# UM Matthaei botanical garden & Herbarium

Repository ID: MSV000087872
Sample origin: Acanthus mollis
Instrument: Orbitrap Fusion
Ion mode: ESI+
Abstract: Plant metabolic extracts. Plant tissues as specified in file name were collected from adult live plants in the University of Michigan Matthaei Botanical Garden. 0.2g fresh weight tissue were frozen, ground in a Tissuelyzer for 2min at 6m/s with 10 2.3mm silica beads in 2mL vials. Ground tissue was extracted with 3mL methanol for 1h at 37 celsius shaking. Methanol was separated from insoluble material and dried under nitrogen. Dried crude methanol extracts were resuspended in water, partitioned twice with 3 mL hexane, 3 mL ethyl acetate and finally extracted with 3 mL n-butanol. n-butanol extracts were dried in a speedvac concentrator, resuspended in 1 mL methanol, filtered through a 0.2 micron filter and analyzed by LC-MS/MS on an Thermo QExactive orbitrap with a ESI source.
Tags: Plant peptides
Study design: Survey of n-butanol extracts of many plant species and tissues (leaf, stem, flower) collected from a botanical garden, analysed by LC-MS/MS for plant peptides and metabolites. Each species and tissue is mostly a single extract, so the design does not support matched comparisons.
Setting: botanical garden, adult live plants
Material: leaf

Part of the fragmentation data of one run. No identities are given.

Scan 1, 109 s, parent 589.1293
261.0281 / 128, 273.0281 / 29, 279.0395 / 98, 291.0401 / 27, 297.0522 / 25,
309.0486 / 39, 315.0394 / 33, 321.0494 / 405, 333.0498 / 34, 339.0582 / 32,
345.0492 / 54, 363.0601 / 178, 381.0722 / 31, 405.0716 / 31, 423.0807 / 999

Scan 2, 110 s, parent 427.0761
158.9968 / 75, 159.1378 / 21, 170.9969 / 66, 177.0072 / 31, 182.9971 / 29,
189.0073 / 84, 201.0070 / 155, 219.0177 / 110, 231.0180 / 44, 237.0280 / 70,
243.0173 / 189, 247.0130 / 27, 261.0281 / 999, 265.0222 / 124, 273.0280 / 91,
279.0388 / 546, 283.0343 / 34, 291.0386 / 228, 297.0488 / 25, 309.0485 / 41,
321.0498 / 349, 333.0493 / 52, 351.0591 / 47, 381.0711 / 34, 399.0830 / 63,
427.0766 / 185

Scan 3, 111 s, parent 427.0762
56.9070 / 23, 65.0323 / 20, 98.9761 / 51, 158.9971 / 56, 170.9967 / 106,
177.0070 / 39, 182.9966 / 30, 189.0062 / 122, 201.0067 / 113, 213.0079 / 32,
219.0164 / 159, 231.0184 / 35, 237.0287 / 52, 243.0172 / 176, 247.0125 / 38,
261.0280 / 999, 265.0222 / 187, 273.0286 / 90, 279.0386 / 478, 291.0385 / 200,
303.1350 / 29, 305.9781 / 27, 321.0500 / 391, 321.0849 / 37, 333.0482 / 64,
351.0600 / 65, 381.0708 / 43, 427.0768 / 230

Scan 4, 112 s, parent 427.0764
54.8931 / 30, 64.0965 / 34, 91.0932 / 36, 158.8251 / 37, 158.9965 / 50,
170.9966 / 116, 177.0072 / 41, 189.0061 / 47, 201.0079 / 120, 219.0184 / 92,
231.0192 / 50, 237.0278 / 94, 243.0181 / 152, 261.0279 / 999, 265.0230 / 209,
273.0278 / 115, 279.0385 / 675, 291.0385 / 222, 321.0493 / 403, 333.0493 / 65,
346.2949 / 44, 381.1195 / 41, 399.0819 / 63, 427.0772 / 252

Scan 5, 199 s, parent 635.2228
70.0451 / 47, 97.8999 / 52, 100.0991 / 61, 143.1047 / 57, 143.8117 / 58,
157.1036 / 56, 215.2049 / 65, 409.1543 / 240, 427.1633 / 604, 589.2173 / 999

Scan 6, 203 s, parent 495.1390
59.9919 / 20, 158.9962 / 69, 177.0068 / 48, 219.0178 / 69, 237.0283 / 88,
279.0392 / 120, 287.0797 / 244, 297.0278 / 34, 305.0906 / 520, 321.0501 / 58,
343.1072 / 80, 345.0497 / 100, 363.0598 / 78, 369.0398 / 28, 381.0690 / 35,
449.1331 / 999, 467.1434 / 64, 495.1379 / 73

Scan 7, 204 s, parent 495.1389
158.9973 / 75, 177.0081 / 55, 219.0183 / 77, 237.0285 / 85, 261.0287 / 72,
275.0452 / 24, 279.0388 / 225, 287.0802 / 161, 297.0290 / 40, 305.0908 / 448,
307.0336 / 40, 315.0443 / 24, 321.0496 / 113, 343.1070 / 78, 345.0516 / 66,
347.1012 / 20, 363.0601 / 87, 381.0741 / 34, 426.0973 / 23, 431.1230 / 28,
449.1329 / 999, 467.1437 / 86, 495.1385 / 93

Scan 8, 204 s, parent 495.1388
61.8919 / 47, 177.0077 / 75, 237.0265 / 96, 261.0279 / 124, 279.0386 / 550,
286.1500 / 60, 287.0793 / 134, 305.0904 / 317, 321.0495 / 203, 343.1066 / 74,
381.2168 / 64, 449.1336 / 999, 467.1467 / 83

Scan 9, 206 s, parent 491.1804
158.9967 / 83, 177.0077 / 73, 193.9698 / 31, 267.0916 / 111, 271.0871 / 29,
271.8890 / 26, 283.1228 / 76, 284.0085 / 31, 285.1016 / 77, 301.1338 / 35,
325.1319 / 999, 343.1428 / 500, 385.1507 / 150, 445.1744 / 206, 449.2421 / 30,
463.1842 / 172, 491.1801 / 560

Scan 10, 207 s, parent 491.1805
86.8907 / 24, 88.9918 / 24, 108.9895 / 27, 115.9454 / 27, 158.9963 / 80,
177.0074 / 73, 200.9130 / 29, 267.0907 / 168, 280.7048 / 32, 280.7596 / 29,
283.1217 / 33, 285.1020 / 48, 316.7276 / 34, 325.1322 / 999, 343.1430 / 511,
350.2302 / 27, 361.1528 / 39, 381.1381 / 33, 385.1538 / 183, 398.7964 / 29,
426.1960 / 33, 445.1730 / 237, 463.1865 / 184, 483.1448 / 30, 491.1796 / 449

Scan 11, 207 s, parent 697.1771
63.9075 / 43, 82.8831 / 45, 82.9510 / 47, 164.2156 / 49, 224.0224 / 62,
237.0282 / 72, 242.0333 / 159, 368.0651 / 902, 386.0755 / 999, 428.1239 / 58,
628.9033 / 59

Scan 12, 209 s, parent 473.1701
98.9762 / 42, 158.9966 / 28, 177.0059 / 21, 249.0797 / 999, 265.1100 / 28,
267.0902 / 304, 283.1220 / 41, 289.1106 / 32, 290.1053 / 20, 307.1218 / 651,
325.1330 / 52, 427.1638 / 296, 473.1689 / 110

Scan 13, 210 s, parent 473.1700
98.9769 / 50, 158.9969 / 45, 249.0797 / 999, 267.0904 / 313, 283.1213 / 35,
289.1108 / 36, 307.1216 / 664, 309.1002 / 28, 325.1329 / 47, 427.1638 / 281,
473.1704 / 125

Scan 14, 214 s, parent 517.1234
207.0327 / 25, 219.0170 / 69, 237.0282 / 92, 297.0276 / 25, 309.0643 / 196,
327.0748 / 533, 345.0485 / 27, 363.0604 / 32, 365.0929 / 24, 369.0842 / 56,
411.0962 / 30, 471.1174 / 999, 489.1259 / 54, 517.1245 / 32

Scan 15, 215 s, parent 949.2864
68.9340 / 21, 201.8593 / 27, 227.7486 / 27, 309.0630 / 31, 327.0742 / 141,
349.2739 / 27, 471.1172 / 999, 489.1273 / 59, 517.1229 / 301, 745.6449 / 41,
764.2058 / 29

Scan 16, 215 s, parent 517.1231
207.0329 / 26, 219.0174 / 55, 237.0278 / 80, 309.0643 / 150, 327.0750 / 501,
345.0495 / 21, 363.0607 / 25, 369.0846 / 56, 411.0961 / 23, 471.1175 / 999,
489.1277 / 71, 517.1243 / 44

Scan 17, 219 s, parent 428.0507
128.1295 / 27, 152.9892 / 30, 173.9913 / 31, 187.0995 / 36, 222.0076 / 149,
224.0224 / 52, 236.0235 / 30, 240.0178 / 651, 242.0334 / 80, 258.0291 / 270,
262.0038 / 80, 264.0173 / 235, 280.0129 / 569, 282.0279 / 257, 298.0233 / 999,
316.0346 / 114, 322.0236 / 948, 340.0340 / 913, 343.3269 / 28, 358.0446 / 58,
382.0864 / 29, 428.0513 / 37

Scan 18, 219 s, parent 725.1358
55.9629 / 24, 124.0431 / 23, 195.7648 / 26, 222.0078 / 45, 224.0233 / 35,
228.0189 / 33, 231.9919 / 109, 238.0021 / 42, 240.0175 / 128, 250.0026 / 267,
256.0136 / 28, 258.0288 / 70, 264.0181 / 64, 268.0125 / 52, 280.0121 / 52,
282.0274 / 41, 298.0229 / 92, 322.0247 / 68, 340.0365 / 58, 357.0388 / 73,
367.0219 / 64, 385.0344 / 162, 403.0441 / 158, 425.0286 / 679, 443.0397 / 999,
461.0517 / 41, 485.0496 / 194, 503.0631 / 33, 514.5841 / 41, 538.8967 / 32,
545.0713 / 251, 563.0834 / 46

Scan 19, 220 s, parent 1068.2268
123.0556 / 22, 210.0068 / 26, 231.9915 / 79, 240.0173 / 50, 250.0012 / 166,
263.3232 / 22, 264.0173 / 58, 267.2170 / 24, 280.0117 / 33, 282.0284 / 34,
298.0235 / 48, 322.0240 / 50, 340.0323 / 52, 357.0387 / 61, 367.0250 / 27,
385.0355 / 103, 403.0462 / 105, 425.0290 / 654, 443.0396 / 994, 460.3371 / 23,
461.0505 / 40, 473.0499 / 31, 473.8094 / 24, 485.0484 / 343, 503.0608 / 82,
545.0714 / 999, 552.4730 / 23, 563.0825 / 197, 574.9025 / 25, 605.1163 / 30,
725.1353 / 163

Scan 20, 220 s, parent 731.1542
62.9823 / 75, 75.9208 / 39, 104.9927 / 152, 135.0031 / 87, 164.0094 / 67,
165.0136 / 73, 181.0111 / 79, 207.0221 / 61, 233.9877 / 76, 252.0244 / 88,
254.1697 / 57, 268.0192 / 999, 298.0290 / 95, 328.0417 / 69, 366.0809 / 376,
372.0672 / 116, 388.0135 / 154, 388.0617 / 386, 425.0086 / 145, 475.5813 / 55

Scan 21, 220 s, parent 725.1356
84.9603 / 40, 210.0075 / 31, 222.0074 / 51, 224.0223 / 30, 228.0174 / 37,
231.9916 / 120, 238.0023 / 45, 240.0176 / 159, 250.0023 / 302, 252.0179 / 34,
256.0115 / 24, 258.0288 / 54, 264.0181 / 71, 268.0125 / 85, 280.0137 / 66,
282.0283 / 80, 298.0233 / 124, 306.0279 / 31, 322.0234 / 73, 339.0290 / 26,
340.0339 / 91, 345.0385 / 24, 357.0391 / 85, 367.0233 / 77, 369.0424 / 23,
385.0332 / 201, 400.0539 / 34, 403.0443 / 209, 425.0289 / 788, 443.0398 / 999,
461.0513 / 59, 466.0547 / 31, 485.0485 / 193, 503.0607 / 53, 545.0723 / 303,
563.0837 / 55

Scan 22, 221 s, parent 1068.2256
104.9600 / 33, 106.0209 / 30, 231.9907 / 57, 240.0175 / 56, 250.0022 / 138,
268.0117 / 47, 298.0221 / 67, 322.0233 / 45, 340.0342 / 48, 357.0402 / 69,
369.0387 / 49, 385.0359 / 74, 403.0443 / 98, 425.0285 / 673, 426.2546 / 33,
443.0394 / 883, 461.0537 / 39, 485.0462 / 286, 503.0630 / 75, 545.0720 / 999,
563.0801 / 225, 725.1355 / 142, 751.0826 / 38

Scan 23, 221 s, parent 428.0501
56.9658 / 26, 169.2036 / 30, 222.0073 / 155, 224.0227 / 131, 236.0240 / 50,
239.9941 / 51, 240.0179 / 793, 242.0338 / 77, 252.0172 / 61, 254.0326 / 34,
258.0283 / 286, 262.0025 / 79, 264.0181 / 239, 264.7486 / 28, 270.0628 / 31,
276.2711 / 27, 280.0128 / 495, 282.0284 / 260, 298.0235 / 999, 316.0344 / 142,
322.0233 / 567, 322.0587 / 44, 340.0337 / 612, 340.0724 / 45, 358.0430 / 39,
405.0513 / 42

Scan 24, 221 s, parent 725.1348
217.9969 / 54, 231.9928 / 134, 240.0194 / 103, 250.0014 / 264, 258.0310 / 51,
264.0177 / 50, 282.0288 / 86, 298.0238 / 87, 322.0252 / 91, 340.0342 / 95,
367.0258 / 55, 385.0345 / 150, 403.0467 / 157, 425.0286 / 740, 443.0403 / 999,
443.0977 / 86, 485.0499 / 230, 503.0627 / 79, 545.0713 / 379, 670.6275 / 63

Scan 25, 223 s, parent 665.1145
171.1791 / 31, 201.0070 / 31, 219.0171 / 231, 237.0283 / 363, 268.0134 / 57,
280.0114 / 36, 310.0226 / 63, 352.0332 / 220, 370.0443 / 999, 388.0556 / 181,
411.0754 / 35, 412.0545 / 68, 496.0750 / 91, 503.0627 / 49, 514.0894 / 150,
665.1097 / 200

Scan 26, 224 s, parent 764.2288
106.9875 / 43, 215.2319 / 50, 219.0173 / 74, 237.0279 / 92, 289.0964 / 139,
293.1133 / 107, 294.1170 / 63, 297.0277 / 85, 307.1062 / 999, 325.1179 / 74,
345.0478 / 70, 345.1219 / 168, 363.0613 / 94, 451.1482 / 982, 469.1595 / 793,
665.5793 / 70, 764.2271 / 428

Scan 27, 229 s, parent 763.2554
71.0498 / 47, 85.0288 / 20, 163.0391 / 92, 233.0919 / 159, 250.9216 / 25,
261.0872 / 137, 275.1017 / 82, 293.1130 / 999, 301.0928 / 23, 325.0917 / 65,
379.1358 / 21, 617.1990 / 122

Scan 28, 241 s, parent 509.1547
60.0069 / 48, 74.0249 / 60, 301.0961 / 392, 319.1070 / 425, 357.1229 / 125,
363.0616 / 79, 463.1477 / 999

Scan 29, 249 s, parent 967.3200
85.0291 / 44, 129.0543 / 22, 163.0389 / 999, 181.0499 / 29, 232.9669 / 22,
282.0764 / 38, 298.0707 / 107, 300.0863 / 297, 308.0567 / 31, 318.0969 / 87,
325.0919 / 400, 326.0661 / 127, 517.3732 / 22, 560.3754 / 25

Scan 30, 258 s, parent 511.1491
51.0130 / 55, 119.9310 / 87, 158.9975 / 105, 162.0064 / 75, 163.0394 / 538,
173.0126 / 87, 191.0227 / 76, 201.0067 / 94, 202.8598 / 94, 212.8694 / 73,
263.0955 / 85, 305.1068 / 255, 323.1158 / 739, 336.3859 / 160, 337.1318 / 198,
341.1276 / 232, 346.1329 / 81, 347.1167 / 168, 365.1270 / 645, 379.1432 / 212,
425.1474 / 999, 443.1605 / 259, 467.1580 / 197

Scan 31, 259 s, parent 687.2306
163.0387 / 56, 199.0601 / 25, 326.0977 / 27, 336.3465 / 27, 336.3818 / 29,
400.1292 / 68, 428.1246 / 71, 444.1163 / 54, 472.1129 / 148, 473.1189 / 119,
504.1401 / 999, 505.1478 / 35, 641.5585 / 24, 654.2394 / 28

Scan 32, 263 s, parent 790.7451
129.0543 / 68, 147.0648 / 24, 163.0389 / 999, 164.0423 / 377, 165.0442 / 133,
181.0493 / 37, 309.0967 / 36, 310.0993 / 22, 325.0915 / 405, 326.0948 / 328,
327.0975 / 255, 328.1012 / 22, 405.1092 / 21, 517.1005 / 32, 535.1137 / 90,
536.1166 / 45, 571.1554 / 47, 571.6591 / 33, 644.1827 / 53, 644.6851 / 58,
645.1812 / 33, 663.1590 / 64, 664.1663 / 29, 717.7144 / 32, 745.5871 / 24

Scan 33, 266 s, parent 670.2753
151.0390 / 82, 153.0546 / 133, 163.0389 / 999, 165.0551 / 38, 167.0702 / 105,
181.0495 / 29, 183.0652 / 965, 325.0916 / 492, 507.1497 / 32

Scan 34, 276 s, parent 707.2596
136.0760 / 24, 257.0923 / 62, 259.1075 / 356, 259.1342 / 28, 271.1072 / 57,
273.1251 / 23, 299.1037 / 42, 301.1180 / 49, 311.1023 / 28, 313.1193 / 21,
317.1133 / 434, 318.1212 / 310, 319.1286 / 999, 339.0976 / 100, 340.1052 / 44,
341.1128 / 36, 343.1292 / 28, 371.1244 / 21, 629.2169 / 25, 657.2192 / 144,
661.2457 / 32, 689.2450 / 163

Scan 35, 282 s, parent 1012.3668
71.0500 / 24, 85.0293 / 43, 129.0553 / 31, 161.0594 / 76, 163.0390 / 999,
167.0709 / 21, 179.0709 / 53, 181.0502 / 47, 191.0713 / 59, 193.0859 / 255,
209.0814 / 47, 325.0917 / 407, 345.1339 / 35, 363.1443 / 26, 369.1345 / 20,
387.1451 / 29

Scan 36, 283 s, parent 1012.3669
81.8807 / 30, 85.0291 / 58, 93.0213 / 33, 161.0600 / 73, 163.0389 / 999,
179.0703 / 45, 193.0859 / 156, 209.0803 / 59, 238.8891 / 35, 325.0912 / 325,
597.8186 / 37, 841.1378 / 42, 961.8688 / 44

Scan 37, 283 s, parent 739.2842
89.0067 / 25, 109.0579 / 30, 131.8590 / 34, 136.0751 / 30, 140.0699 / 31,
142.0862 / 60, 241.1876 / 34, 257.0944 / 36, 259.1073 / 254, 271.1065 / 40,
273.1226 / 34, 301.1165 / 36, 311.1031 / 44, 317.1130 / 397, 318.1208 / 283,
319.1286 / 999, 339.0976 / 72, 341.1136 / 37, 343.1302 / 42, 371.1238 / 102,
385.0755 / 36, 390.7027 / 35, 403.1492 / 36, 446.0480 / 37, 547.1136 / 129,
550.1808 / 40, 657.2190 / 199, 689.2436 / 310, 704.5837 / 39

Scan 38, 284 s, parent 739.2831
257.0907 / 40, 259.1081 / 250, 271.1076 / 39, 299.1024 / 36, 301.1182 / 34,
317.1132 / 509, 318.1205 / 280, 319.1286 / 999, 339.0979 / 56, 340.1034 / 32,
371.1227 / 47, 373.1377 / 31, 657.2184 / 215, 661.2485 / 37, 689.2447 / 287

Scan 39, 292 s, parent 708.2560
136.0758 / 46, 138.0912 / 59, 139.0948 / 36, 141.0785 / 60, 142.0861 / 36,
166.0864 / 213, 167.0897 / 64, 204.0653 / 106, 205.0699 / 43, 210.0761 / 95,
333.1438 / 122, 334.1474 / 109, 351.1545 / 35, 352.1579 / 33, 353.0765 / 621,
354.0799 / 674, 357.1446 / 39, 371.0876 / 67, 372.0912 / 42, 385.1032 / 545,
386.1059 / 616, 447.1412 / 52, 474.1306 / 83, 475.1349 / 367, 476.1404 / 503,
493.1478 / 436, 494.1510 / 999, 506.1553 / 172, 507.1597 / 521, 508.1662 / 170,
525.1729 / 219, 526.1769 / 308, 533.1747 / 56, 641.2215 / 139, 673.2442 / 49,
690.2495 / 84

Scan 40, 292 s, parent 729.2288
163.0395 / 21, 163.0602 / 35, 355.1264 / 26, 373.1370 / 70, 452.1213 / 105,
484.1481 / 69, 514.1222 / 25, 528.1377 / 199, 532.1332 / 27, 546.1482 / 999,
697.2502 / 22
